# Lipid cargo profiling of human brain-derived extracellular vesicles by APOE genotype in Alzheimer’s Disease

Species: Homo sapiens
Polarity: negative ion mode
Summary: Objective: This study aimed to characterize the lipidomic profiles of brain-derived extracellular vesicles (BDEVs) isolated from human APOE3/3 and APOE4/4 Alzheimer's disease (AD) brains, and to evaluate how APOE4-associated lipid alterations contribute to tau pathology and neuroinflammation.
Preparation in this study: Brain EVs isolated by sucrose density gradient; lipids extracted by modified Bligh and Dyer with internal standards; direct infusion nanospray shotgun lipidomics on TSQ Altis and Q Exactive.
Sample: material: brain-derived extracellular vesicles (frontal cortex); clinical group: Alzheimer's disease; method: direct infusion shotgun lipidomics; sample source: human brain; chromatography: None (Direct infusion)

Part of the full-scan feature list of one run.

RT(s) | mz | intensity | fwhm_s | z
166 | 872.532 | 6.5e4 | 9 | -
166 | 692.380 | 5.9e4 | 24 | -
166 | 827.565 | 5.6e4 | 7 | -
166 | 828.541 | 4.8e4 | 3 | -
166 | 787.857 | 3.8e4 | 2 | -
166 | 599.322 | 6.8e4 | 9 | -
166 | 805.505 | 5.9e4 | 5 | -
166 | 653.303 | 5.6e4 | 7 | -
167 | 856.537 | 7.7e4 | 6 | -
167 | 760.553 | 7.6e4 | 6 | 1
167 | 723.499 | 7.6e4 | 6 | -
167 | 784.516 | 7.1e4 | 10 | -
167 | 806.573 | 6.9e4 | 6 | -
167 | 727.494 | 6.6e4 | 9 | -
167 | 703.522 | 6.0e4 | 24 | -
167 | 682.396 | 5.8e4 | 9 | -
167 | 560.300 | 5.7e4 | 9 | -
167 | 843.521 | 5.5e4 | 7 | -
167 | 732.411 | 5.4e4 | 6 | -
167 | 674.369 | 5.2e4 | 5 | -
167 | 594.380 | 4.8e4 | 4 | -
167 | 925.928 | 4.3e4 | 5 | -
167 | 729.385 | 4.1e4 | 4 | -
167 | 653.494 | 7.8e4 | 11 | -
167 | 769.505 | 7.6e4 | 10 | -
167 | 901.630 | 7.1e4 | 5 | -
167 | 793.560 | 7.1e4 | 4 | -
167 | 773.555 | 6.8e4 | 9 | -
167 | 830.519 | 6.4e4 | 5 | -
167 | 736.507 | 6.4e4 | 8 | -
167 | 578.276 | 6.2e4 | 6 | -
167 | 678.400 | 5.9e4 | 10 | -
167 | 756.520 | 5.8e4 | 3 | -
167 | 848.655 | 5.5e4 | 4 | -
167 | 828.579 | 5.5e4 | 12 | -
167 | 817.506 | 5.5e4 | 10 | -
167 | 805.545 | 4.9e4 | 5 | -
167 | 858.625 | 4.6e4 | 6 | -
168 | 851.566 | 7.7e4 | 16 | -
168 | 742.498 | 7.3e4 | 25 | -
168 | 678.364 | 6.4e4 | 11 | -
168 | 881.522 | 6.3e4 | 13 | -
168 | 780.570 | 6.1e4 | 3 | -
168 | 930.637 | 5.1e4 | 8 | -
168 | 950.534 | 4.8e4 | 7 | -
168 | 981.558 | 4.6e4 | 6 | -
168 | 765.529 | 4.2e4 | 7 | -
169 | 853.849 | 5.0e4 | 6 | -
169 | 912.490 | 5.0e4 | 9 | -
170 | 794.952 | 5.0e4 | 2 | -
170 | 593.452 | 4.6e4 | 3 | -
170 | 599.322 | 4.5e4 | 3 | -
170 | 809.939 | 4.5e4 | 4 | -
172 | 558.315 | 5.8e4 | 12 | -
173 | 852.507 | 7.5e4 | 19 | -
173 | 643.556 | 5.4e4 | 5 | -
173 | 940.832 | 4.6e4 | 3 | -
173 | 850.637 | 7.4e4 | 10 | 1
173 | 845.539 | 7.4e4 | 12 | -
173 | 875.660 | 7.2e4 | 19 | -
173 | 873.680 | 7.1e4 | 14 | -
173 | 854.522 | 6.6e4 | 35 | -
173 | 949.568 | 6.5e4 | 7 | -
173 | 658.240 | 6.5e4 | 4 | 3
173 | 827.565 | 6.2e4 | 5 | -
173 | 943.806 | 5.6e4 | 12 | -
173 | 886.511 | 5.3e4 | 7 | -
173 | 780.571 | 5.0e4 | 4 | -
173 | 655.564 | 4.5e4 | 3 | -
173 | 810.494 | 4.0e4 | 4 | -
174 | 893.539 | 7.8e4 | 6 | -
174 | 965.563 | 7.6e4 | 9 | -
174 | 728.526 | 7.6e4 | 4 | -
174 | 838.597 | 6.9e4 | 9 | -
174 | 808.529 | 6.6e4 | 8 | -
174 | 912.490 | 6.4e4 | 5 | -
174 | 746.514 | 5.9e4 | 8 | -
174 | 756.520 | 5.6e4 | 15 | -
174 | 638.369 | 5.6e4 | 4 | -
174 | 830.555 | 5.5e4 | 9 | -
174 | 828.540 | 5.2e4 | 5 | -
174 | 581.330 | 4.6e4 | 6 | -
174 | 736.488 | 4.4e4 | 7 | -
174 | 877.510 | 4.0e4 | 7 | -
174 | 870.552 | 7.8e4 | 20 | -
174 | 902.607 | 7.5e4 | 9 | -
174 | 583.288 | 6.9e4 | 20 | -
174 | 973.786 | 6.9e4 | 9 | -
174 | 727.494 | 6.6e4 | 10 | -
174 | 842.551 | 6.6e4 | 7 | -
174 | 861.664 | 6.3e4 | 15 | -
174 | 656.513 | 6.2e4 | 18 | -
174 | 752.560 | 5.6e4 | 7 | -
174 | 827.523 | 5.4e4 | 9 | -
174 | 763.512 | 5.3e4 | 7 | -
174 | 678.401 | 5.2e4 | 4 | -
174 | 912.526 | 5.0e4 | 4 | -
175 | 674.369 | 6.9e4 | 5 | -
175 | 715.005 | 6.6e4 | 14 | -
175 | 762.508 | 6.4e4 | 10 | -
175 | 856.500 | 6.2e4 | 36 | -
175 | 930.502 | 5.9e4 | 7 | -
175 | 727.530 | 5.7e4 | 12 | -
175 | 565.335 | 4.8e4 | 6 | -
175 | 685.612 | 7.8e4 | 8 | -
175 | 627.533 | 7.3e4 | 6 | -
175 | 858.626 | 6.0e4 | 17 | -
175 | 589.499 | 5.8e4 | 9 | -
175 | 697.611 | 5.3e4 | 5 | -
175 | 896.567 | 5.2e4 | 14 | -
175 | 722.515 | 4.9e4 | 8 | -
175 | 793.505 | 4.4e4 | 7 | -
175 | 846.531 | 4.2e4 | 4 | -
176 | 817.507 | 7.0e4 | 3 | -
176 | 918.544 | 6.7e4 | 14 | -
176 | 794.952 | 6.2e4 | 12 | -
176 | 664.349 | 6.0e4 | 11 | -
176 | 678.364 | 5.6e4 | 5 | -
176 | 828.505 | 5.6e4 | 5 | -
176 | 700.487 | 5.1e4 | 6 | -
176 | 805.505 | 4.7e4 | 7 | -
178 | 562.589 | 6.0e4 | 11 | -
180 | 752.502 | 3.6e4 | 4 | -
180 | 586.961 | 2.7e4 | 4 | -
181 | 763.527 | 3.4e4 | 4 | -
181 | 854.557 | 2.8e4 | 5 | -
182 | 686.859 | 3.4e4 | 5 | -
182 | 634.950 | 7.7e4 | 6 | -
182 | 575.959 | 6.1e4 | 12 | -
182 | 890.934 | 4.8e4 | 5 | -
182 | 588.957 | 4.5e4 | 5 | -
182 | 658.951 | 4.4e4 | 3 | -
182 | 927.940 | 3.4e4 | 4 | -
183 | 975.925 | 4.1e4 | 5 | -
183 | 990.928 | 3.7e4 | 4 | -
183 | 678.400 | 5.5e4 | 6 | -
183 | 988.847 | 4.3e4 | 2 | -
183 | 936.845 | 4.1e4 | 5 | -
184 | 691.947 | 7.5e4 | 13 | -
184 | 567.951 | 6.8e4 | 12 | -
184 | 593.452 | 6.2e4 | 9 | -
184 | 562.589 | 6.2e4 | 3 | -
184 | 752.851 | 4.7e4 | 6 | -
185 | 722.515 | 7.5e4 | 8 | -
185 | 727.494 | 6.3e4 | 4 | -
185 | 660.450 | 6.2e4 | 8 | -
185 | 830.520 | 6.1e4 | 3 | -
185 | 930.637 | 5.6e4 | 13 | -
185 | 778.519 | 5.3e4 | 5 | -
185 | 886.511 | 4.8e4 | 3 | -
185 | 715.005 | 4.4e4 | 3 | -
185 | 797.535 | 4.0e4 | 4 | -
185 | 606.379 | 4.0e4 | 7 | -
185 | 808.529 | 6.8e4 | 6 | -
185 | 592.363 | 6.6e4 | 28 | -
185 | 710.953 | 5.9e4 | 12 | -
185 | 854.937 | 5.7e4 | 13 | -
185 | 675.272 | 5.6e4 | 13 | -
185 | 586.962 | 5.5e4 | 6 | -
185 | 667.946 | 5.5e4 | 4 | -
185 | 832.646 | 5.3e4 | 5 | -
185 | 676.385 | 5.2e4 | 5 | -
185 | 704.946 | 4.2e4 | 10 | -
186 | 699.982 | 7.1e4 | 17 | -
186 | 575.948 | 6.9e4 | 12 | -
186 | 743.444 | 5.9e4 | 17 | -
186 | 870.517 | 5.7e4 | 8 | -
186 | 787.857 | 5.5e4 | 9 | -
186 | 693.447 | 5.3e4 | 9 | -
186 | 682.395 | 4.7e4 | 9 | -
186 | 603.477 | 5.2e4 | 10 | -
186 | 752.501 | 4.4e4 | 4 | -
187 | 754.943 | 7.8e4 | 9 | -
187 | 720.941 | 6.5e4 | 10 | -
187 | 805.505 | 6.0e4 | 10 | -
187 | 736.507 | 6.9e4 | 16 | -
187 | 604.952 | 6.4e4 | 8 | -
187 | 668.577 | 5.8e4 | 7 | -
187 | 854.557 | 5.7e4 | 5 | -
187 | 973.786 | 5.5e4 | 10 | -
187 | 828.542 | 5.0e4 | 10 | -
187 | 746.515 | 4.3e4 | 7 | -
188 | 918.665 | 7.9e4 | 12 | -
188 | 806.572 | 7.5e4 | 9 | -
188 | 867.524 | 6.9e4 | 15 | -
188 | 890.935 | 6.0e4 | 4 | -
188 | 599.321 | 5.6e4 | 12 | -
188 | 845.539 | 5.4e4 | 7 | -
188 | 856.933 | 5.4e4 | 11 | -
188 | 881.522 | 5.0e4 | 6 | -
188 | 813.514 | 4.7e4 | 3 | -
188 | 588.957 | 4.7e4 | 4 | -
188 | 950.535 | 4.3e4 | 5 | -
188 | 560.593 | 6.5e4 | 4 | -
188 | 763.513 | 5.9e4 | 5 | -
188 | 896.568 | 5.5e4 | 5 | -
188 | 981.558 | 5.2e4 | 4 | -
188 | 755.544 | 5.0e4 | 3 | -
189 | 780.953 | 6.8e4 | 6 | -
189 | 752.561 | 5.7e4 | 17 | -
